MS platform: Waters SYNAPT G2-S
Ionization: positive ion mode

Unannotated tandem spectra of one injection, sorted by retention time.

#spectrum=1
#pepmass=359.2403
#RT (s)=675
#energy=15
108.853 130
184.888 126
242.923 93
269.146 96
275.127 111
304.285 130
312.820 93
343.187 108
343.767 108
346.182 93
347.371 234
347.742 223
356.658 115
359.241 1000

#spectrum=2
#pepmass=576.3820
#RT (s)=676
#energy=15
184.959 386
245.227 355
322.021 355
323.116 436
335.058 371
367.144 306
419.404 339
439.136 629
485.302 903
487.218 548
490.354 500
532.132 387
539.945 306
568.387 1000

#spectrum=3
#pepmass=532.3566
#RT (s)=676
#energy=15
123.943 72
192.022 61
201.848 53
205.089 75
211.800 128
235.819 77
265.016 51
316.813 144
356.388 69
417.110 107
489.396 69
500.809 67
532.352 1000
532.365 974

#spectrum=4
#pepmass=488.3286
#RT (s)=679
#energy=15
106.136 134
138.026 119
174.817 122
233.192 122
254.053 131
271.294 122
317.719 128
318.809 159
327.215 125
422.986 131
423.026 144
478.990 131
482.172 147
488.329 1000

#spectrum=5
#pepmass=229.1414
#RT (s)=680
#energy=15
110.070 483
148.072 273
148.087 591
150.090 288
159.092 273
162.127 348
172.111 406
173.092 561
174.131 621
186.088 288
189.110 288
190.094 288
212.069 288
229.142 1000

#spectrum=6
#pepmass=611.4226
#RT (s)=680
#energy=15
158.966 88
216.834 139
266.999 68
267.086 114
355.066 86
356.069 93
359.768 66
427.303 71
459.295 81
492.592 101
509.963 124
548.433 101
553.875 73
611.419 1000

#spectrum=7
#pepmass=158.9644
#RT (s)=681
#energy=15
115.056 518
120.079 411
121.075 679
121.079 441
142.069 1000
146.074 284
146.085 357
146.096 571
147.079 282
156.079 284

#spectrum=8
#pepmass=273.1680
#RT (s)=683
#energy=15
107.073 329
125.072 334
150.107 378
160.113 276
162.949 305
168.992 449
218.058 276
231.136 349
241.235 276
259.815 276
262.747 436
263.802 305
273.166 299
273.171 1000

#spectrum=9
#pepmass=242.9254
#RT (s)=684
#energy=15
101.124 679
119.087 714
158.095 821
162.107 643
163.099 786
167.087 1000
174.066 706
176.123 643
189.977 571
196.090 536
199.125 893
203.082 607
216.100 571

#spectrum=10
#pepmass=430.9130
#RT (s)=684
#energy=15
158.964 298
162.013 596
221.176 787
281.073 319
297.034 426
341.958 511
350.003 468
357.153 660
392.130 298
393.292 319
411.127 383
423.517 1000

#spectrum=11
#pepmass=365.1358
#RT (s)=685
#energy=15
153.074 697
184.888 788
249.128 576
257.275 1000
283.891 727
365.136 970

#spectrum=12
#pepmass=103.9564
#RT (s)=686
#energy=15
102.244 1000

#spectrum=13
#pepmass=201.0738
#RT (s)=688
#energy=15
121.075 438
131.062 844
145.081 1000
185.093 469
186.117 750

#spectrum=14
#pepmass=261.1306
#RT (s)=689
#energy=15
109.076 792
110.082 625
132.083 667
150.102 625
261.132 1000

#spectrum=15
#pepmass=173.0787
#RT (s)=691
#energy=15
115.052 1000
119.901 294
120.057 431
121.088 373
130.061 705
130.068 513
132.078 489
135.092 412
136.088 294
144.080 274
146.071 314
146.876 373
152.808 510
157.069 448

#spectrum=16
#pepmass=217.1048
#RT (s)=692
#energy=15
106.068 688
121.074 331
122.084 242
129.073 250
135.066 560
145.103 649
160.086 559
162.129 216
162.819 446
190.124 242
191.117 204
205.031 317
217.102 349
217.108 1000

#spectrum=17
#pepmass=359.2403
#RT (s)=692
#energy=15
163.998 62
201.807 56
221.160 51
221.920 53
223.114 51
232.084 51
247.033 65
275.107 45
314.198 56
317.213 39
359.241 1000

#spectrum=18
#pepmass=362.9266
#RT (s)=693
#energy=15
197.039 932
292.900 1000

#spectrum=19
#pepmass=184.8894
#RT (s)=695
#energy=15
106.066 471
106.860 495
126.091 941
131.074 765
145.076 441
158.095 735
171.101 1000

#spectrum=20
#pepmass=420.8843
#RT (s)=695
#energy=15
161.018 395
183.095 419
195.961 582
251.049 488
283.134 698
297.993 395
321.143 349
343.776 465
378.130 1000
380.285 372

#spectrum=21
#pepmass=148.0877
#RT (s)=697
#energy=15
106.066 263
117.054 316
136.301 1000

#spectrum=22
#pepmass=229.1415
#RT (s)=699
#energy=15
106.035 146
120.081 433
133.989 287
143.188 189
143.903 281
144.080 213
150.106 177
152.067 226
165.094 195
175.086 165
191.818 189
217.126 165
225.108 140
229.144 1000

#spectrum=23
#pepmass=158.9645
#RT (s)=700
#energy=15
105.043 826
132.081 1000
140.053 783

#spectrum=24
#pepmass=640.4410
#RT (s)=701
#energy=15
175.153 61
184.888 46
226.945 52
243.934 56
264.967 54
283.256 39
283.263 44
320.325 51
420.038 52
435.824 46
486.195 42
561.397 96
613.272 41
640.443 1000

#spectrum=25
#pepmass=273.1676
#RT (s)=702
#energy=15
118.953 248
131.084 318
133.947 550
136.079 248
138.963 341
143.815 597
150.021 279
150.115 256
160.112 271
168.825 434
181.877 357
196.114 255
197.133 287
273.166 1000

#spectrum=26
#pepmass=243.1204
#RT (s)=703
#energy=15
103.028 326
144.066 469
148.089 449
151.123 592
157.088 367
159.090 490
159.114 755
185.071 449
194.190 469
194.974 467
200.107 326
201.104 1000
219.114 898
229.076 633

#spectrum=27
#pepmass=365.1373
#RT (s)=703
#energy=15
172.022 475
174.081 1000
177.805 475
184.885 425
184.981 350
193.807 850
202.163 675
219.201 875
249.138 400
277.083 375
321.237 550
334.030 425
365.132 900

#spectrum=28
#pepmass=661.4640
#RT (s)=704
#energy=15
112.898 415
144.846 390
184.887 439
253.967 488
278.735 390
344.985 976
420.777 927
457.354 1000
489.350 488
495.264 756
527.317 659
564.268 659
614.338 439
619.910 756

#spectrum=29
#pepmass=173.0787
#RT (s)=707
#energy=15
102.128 681
104.047 1000
110.937 404
121.920 830
125.908 809
135.841 447
137.833 404
137.864 532
144.079 404
146.096 511
159.107 511
160.073 404
166.134 617
173.081 766

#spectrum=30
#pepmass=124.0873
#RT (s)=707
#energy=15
108.070 470
111.893 495
124.085 1000

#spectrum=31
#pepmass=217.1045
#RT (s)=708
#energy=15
120.033 570
135.092 425
151.125 400
162.105 875
162.133 450
172.088 1000
174.101 475
175.126 700
176.121 475
176.985 450
188.140 521
191.129 775
208.250 800
217.104 574

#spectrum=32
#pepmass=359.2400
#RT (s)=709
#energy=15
119.084 30
145.027 34
232.023 38
233.140 40
272.159 42
277.136 38
302.143 38
304.980 44
313.196 40
323.288 64
326.965 36
330.281 56
332.990 52
359.239 1000

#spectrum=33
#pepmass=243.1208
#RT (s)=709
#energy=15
100.966 764
119.075 559
123.083 617
134.073 500
135.101 910
142.121 764
158.095 1000
174.125 676
199.124 559
211.139 588
215.090 912
225.102 735
227.124 647
239.071 586

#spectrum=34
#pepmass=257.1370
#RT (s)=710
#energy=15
106.036 434
137.170 566
148.046 472
149.197 642
156.112 642
162.125 661
173.790 449
188.824 1000
198.780 491
205.840 717
214.014 453
219.951 661
238.190 529
244.902 453

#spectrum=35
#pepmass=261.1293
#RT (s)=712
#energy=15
121.076 899
133.112 500
135.093 966
176.118 500
177.139 633
218.129 666
219.161 1000
261.128 737

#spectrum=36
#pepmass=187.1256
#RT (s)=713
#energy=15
118.067 1000
131.073 319
133.077 679
148.113 426
156.087 468
160.073 383
173.094 319

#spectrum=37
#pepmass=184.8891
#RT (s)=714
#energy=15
107.068 521
108.063 542
110.967 438
117.056 438
120.080 542
126.966 500
135.945 1000
141.862 958
144.055 583
146.099 542
159.028 583
168.097 771
169.859 458
170.147 521

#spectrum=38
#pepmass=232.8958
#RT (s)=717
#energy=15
106.069 455
107.057 506
129.073 400
132.990 345
146.061 455
148.089 636
159.105 1000
160.072 273
190.895 309
204.079 345
205.105 527

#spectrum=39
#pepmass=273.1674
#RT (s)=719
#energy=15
162.091 248
173.093 147
174.127 239
176.146 193
206.064 138
233.146 165
245.166 229
254.161 174
273.168 1000

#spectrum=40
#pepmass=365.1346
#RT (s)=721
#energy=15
152.105 960
251.156 964
251.166 720
326.965 800
365.136 1000

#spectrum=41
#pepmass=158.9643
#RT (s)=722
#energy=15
108.134 516
122.070 1000
123.113 484
123.921 710
128.005 484
128.051 581
131.089 581
133.096 484
135.869 710
145.105 903
155.957 645

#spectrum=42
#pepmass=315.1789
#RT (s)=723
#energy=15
161.071 536
178.973 554
180.150 286
190.870 268
216.138 464
218.187 339
219.154 303
225.151 339
239.017 464
249.838 339
263.120 301
286.044 554
301.111 768
315.176 1000

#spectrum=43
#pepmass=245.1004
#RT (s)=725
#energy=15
124.090 286
148.075 268
165.026 393
192.117 1000
204.174 268
207.032 982
230.188 428

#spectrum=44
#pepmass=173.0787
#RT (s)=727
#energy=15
116.062 500
117.061 792
118.064 533
121.093 633
132.083 652
133.078 500
136.099 533
138.114 733
138.139 653
144.081 627
155.036 633
156.083 1000
157.145 833
158.073 862

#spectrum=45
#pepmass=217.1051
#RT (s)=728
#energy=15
148.117 240
160.049 418
161.019 329
161.069 279
173.115 177
174.103 190
175.123 342
175.133 1000
188.116 329

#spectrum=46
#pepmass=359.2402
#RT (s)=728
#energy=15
163.099 26
172.183 30
177.017 28
230.140 31
303.176 26
313.196 28
329.817 50
359.240 1000

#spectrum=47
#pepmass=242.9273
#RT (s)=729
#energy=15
107.086 435
110.068 218
124.085 1000
124.089 456
148.087 243
158.067 218
160.078 358
175.036 218
186.080 218
188.094 218
203.141 589
215.161 307

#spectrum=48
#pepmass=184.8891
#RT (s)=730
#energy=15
101.886 509
104.130 711
107.007 600
127.971 533
130.158 645
138.159 460
141.126 578
144.873 911
146.955 1000
149.155 645
151.016 556
152.133 667
156.082 467
179.198 733

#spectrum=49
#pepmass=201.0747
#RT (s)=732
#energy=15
102.126 674
118.068 1000
125.941 375
126.047 668
140.056 492
144.060 375
173.073 350
188.102 475

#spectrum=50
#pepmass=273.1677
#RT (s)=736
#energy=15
111.079 227
118.834 110
147.106 140
148.086 93
150.098 163
156.094 233
172.108 87
175.133 233
177.147 122
231.138 87
250.236 93
273.165 1000

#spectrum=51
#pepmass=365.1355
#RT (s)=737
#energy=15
122.005 428
184.887 800
259.043 400
269.974 571
287.205 1000
289.140 457

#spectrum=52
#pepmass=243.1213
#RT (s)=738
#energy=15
110.021 612
113.098 510
114.070 490
148.134 816
153.112 816
156.919 755
159.804 714
160.000 592
180.962 510
185.081 1000
186.109 775
193.895 469
197.932 898
225.993 469

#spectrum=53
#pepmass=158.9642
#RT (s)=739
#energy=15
109.886 535
118.067 613
133.039 452
146.085 1000
147.070 581

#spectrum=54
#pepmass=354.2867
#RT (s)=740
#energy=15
103.076 402
156.068 653
230.139 469
231.095 367
256.967 1000
264.181 673
265.042 469
276.152 286
339.164 306

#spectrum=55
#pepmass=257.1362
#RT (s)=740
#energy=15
143.083 417
157.055 1000
159.117 317
167.084 250
177.123 267
178.961 267
218.105 317
227.133 317
257.136 633

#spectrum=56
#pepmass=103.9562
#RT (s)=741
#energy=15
103.062 1000

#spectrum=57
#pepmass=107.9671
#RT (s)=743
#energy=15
108.083 1000

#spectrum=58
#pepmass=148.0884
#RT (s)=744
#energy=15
105.953 360
109.077 1000
110.085 1000
122.083 500
133.051 280
133.074 500
148.088 480

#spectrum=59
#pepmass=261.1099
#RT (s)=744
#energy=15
128.063 611
130.066 500
152.123 1000
173.105 498
174.100 861
216.049 583
221.085 417
221.141 917
232.116 417

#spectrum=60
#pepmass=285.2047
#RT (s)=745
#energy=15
129.073 250
135.004 163
144.080 272
170.101 293
190.157 304
237.115 337
240.235 1000
242.127 359
244.150 380

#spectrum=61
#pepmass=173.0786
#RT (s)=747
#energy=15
102.031 1000
102.047 358
117.046 621
117.056 302
132.081 264
135.014 943
141.020 490
143.071 415
155.087 283
160.102 470
173.078 396

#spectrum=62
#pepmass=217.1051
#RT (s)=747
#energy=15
121.089 417
133.102 542
134.069 562
136.076 327
142.055 417
142.067 375
143.062 667
148.090 1000
154.000 396
160.113 332
166.081 562
189.125 646
189.139 750
217.101 352

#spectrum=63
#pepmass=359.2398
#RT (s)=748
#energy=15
129.012 46
183.000 46
191.925 51
231.063 55
249.085 80
251.123 80
268.297 83
271.060 95
306.195 89
316.302 86
319.178 52
328.965 49
332.202 77
359.239 1000

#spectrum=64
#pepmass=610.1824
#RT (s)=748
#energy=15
147.065 122
221.084 402
267.000 492
268.000 108
268.999 92
281.052 534
282.052 71
355.069 1000
356.070 243
356.079 55
357.066 217
400.985 176
415.036 57
610.182 104

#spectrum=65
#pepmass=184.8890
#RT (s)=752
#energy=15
119.060 1000
148.089 291
159.107 309
171.095 325

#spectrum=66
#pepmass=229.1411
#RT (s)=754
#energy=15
116.048 556
119.067 671
122.081 615
130.063 654
151.930 500
159.994 500
163.005 558
183.823 635
184.173 558
200.146 789
203.169 500
217.018 596
217.179 615
223.162 1000

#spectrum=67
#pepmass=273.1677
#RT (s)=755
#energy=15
114.091 576
114.942 406
146.084 498
146.097 892
176.132 353
187.090 519
187.975 394
202.124 456
214.158 558
226.216 560
233.123 560
255.186 664
265.185 975
273.169 1000

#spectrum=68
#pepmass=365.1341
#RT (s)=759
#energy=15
106.127 604
187.144 674
211.119 1000
231.062 326

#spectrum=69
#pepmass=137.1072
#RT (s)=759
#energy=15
106.067 556
119.151 639
122.060 611
123.078 417
137.110 1000

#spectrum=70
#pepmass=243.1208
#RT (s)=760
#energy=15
117.058 680
120.081 280
124.088 480
135.066 419
144.079 380
148.084 1000
215.160 500
226.075 360

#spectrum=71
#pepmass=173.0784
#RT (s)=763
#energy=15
106.051 741
115.056 698
116.052 372
132.080 628
135.093 791
144.076 559
144.081 1000
146.082 442
159.094 907

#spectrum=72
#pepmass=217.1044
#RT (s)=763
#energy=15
106.064 225
119.089 761
135.101 317
147.093 188
149.028 180
150.007 420
162.102 1000
163.100 225
172.114 466
176.084 182
176.109 205
190.025 250
207.923 330
217.107 182

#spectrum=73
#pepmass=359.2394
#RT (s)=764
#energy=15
156.040 64
157.093 72
182.082 76
184.887 67
197.128 101
202.157 49
217.106 37
227.199 37
249.134 52
258.068 44
275.156 54
319.221 37
340.306 67
359.239 1000

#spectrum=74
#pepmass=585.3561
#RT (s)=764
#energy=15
135.116 561
191.931 585
208.889 951
223.165 561
252.881 537
258.824 488
314.984 659
328.215 561
341.291 488
346.651 488
364.101 1000
391.162 634
401.050 512
547.496 463

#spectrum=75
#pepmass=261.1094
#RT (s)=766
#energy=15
102.848 1000
114.871 371
142.890 645
147.092 452
152.808 371
154.119 500
156.090 500
194.830 500
199.948 452
215.176 709
226.271 419
242.040 484
242.826 419
247.202 564

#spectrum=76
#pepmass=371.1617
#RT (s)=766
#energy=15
175.951 340
185.041 460
216.995 360
245.192 620
261.085 620
269.249 420
283.260 340
309.359 1000
351.789 300
371.160 767

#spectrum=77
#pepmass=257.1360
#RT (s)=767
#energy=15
136.091 296
145.097 426
162.116 556
167.068 384
171.077 444
179.058 389
188.113 611
202.157 481
224.014 296
224.206 278
227.154 407
229.783 278
235.982 370
257.138 1000

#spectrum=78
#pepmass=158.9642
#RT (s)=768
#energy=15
105.045 1000
119.046 768
121.074 349
147.080 349

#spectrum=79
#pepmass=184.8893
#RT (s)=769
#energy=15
108.926 478
112.078 1000
115.052 603
120.900 783
121.893 430
132.018 609
135.138 652
140.085 522
148.085 652
160.171 478
161.937 565
162.121 478
176.175 652
177.917 848

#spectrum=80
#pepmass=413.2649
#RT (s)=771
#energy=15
114.093 532
125.070 432
135.001 1000
267.104 406
285.015 378
310.196 648
359.215 432
371.170 514
372.160 811
413.265 784

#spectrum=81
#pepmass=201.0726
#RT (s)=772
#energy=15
106.065 769
119.062 1000
131.069 410
144.081 641
161.108 385
163.126 385
169.102 461
186.126 539
187.097 1000

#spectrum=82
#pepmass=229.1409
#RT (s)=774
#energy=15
107.061 686
111.969 529
121.162 824
122.060 667
130.050 667
146.070 745
156.063 1000
159.148 765
167.877 569
183.060 863
195.121 627
220.175 549
225.053 627
229.144 702

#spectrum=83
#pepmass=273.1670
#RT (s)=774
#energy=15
149.118 144
155.182 127
182.080 158
182.095 381
192.810 263
205.177 169
205.202 373
217.217 159
232.178 153
256.305 220
256.770 551
257.826 237
271.017 169
273.170 1000

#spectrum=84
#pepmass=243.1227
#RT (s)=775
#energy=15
116.047 370
124.089 207
132.080 478
143.072 185
167.825 163
172.116 717
174.950 1000
189.101 250
226.096 511
227.115 207

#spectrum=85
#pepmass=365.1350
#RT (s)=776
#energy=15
159.835 294
185.890 245
200.118 722
227.088 171
238.159 257
326.971 171
349.965 490
365.133 1000

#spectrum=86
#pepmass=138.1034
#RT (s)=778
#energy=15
122.084 1000

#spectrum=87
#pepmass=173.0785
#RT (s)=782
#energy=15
106.065 625
123.078 664
132.080 604
133.078 625
136.102 416
136.112 438
146.064 688
155.071 347
158.096 521
159.092 603
160.091 917
160.099 770
161.121 1000
162.091 750

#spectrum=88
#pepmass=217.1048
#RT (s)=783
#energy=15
115.054 299
131.061 299
131.086 599
133.081 951
134.096 264
149.068 581
159.089 264
160.090 423
201.103 370
201.932 264
217.107 1000

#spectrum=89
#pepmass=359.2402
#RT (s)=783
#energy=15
121.099 55
150.998 27
220.851 34
226.081 26
233.037 34
272.126 33
277.084 43
295.043 27
314.201 75
324.909 39
359.241 1000

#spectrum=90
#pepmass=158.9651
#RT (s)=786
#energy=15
130.072 807
143.076 1000
144.079 1000

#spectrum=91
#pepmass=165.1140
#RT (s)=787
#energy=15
107.061 385
124.088 1000
125.082 519
126.081 808
127.123 923
134.086 365
135.016 981
136.082 711
138.039 346
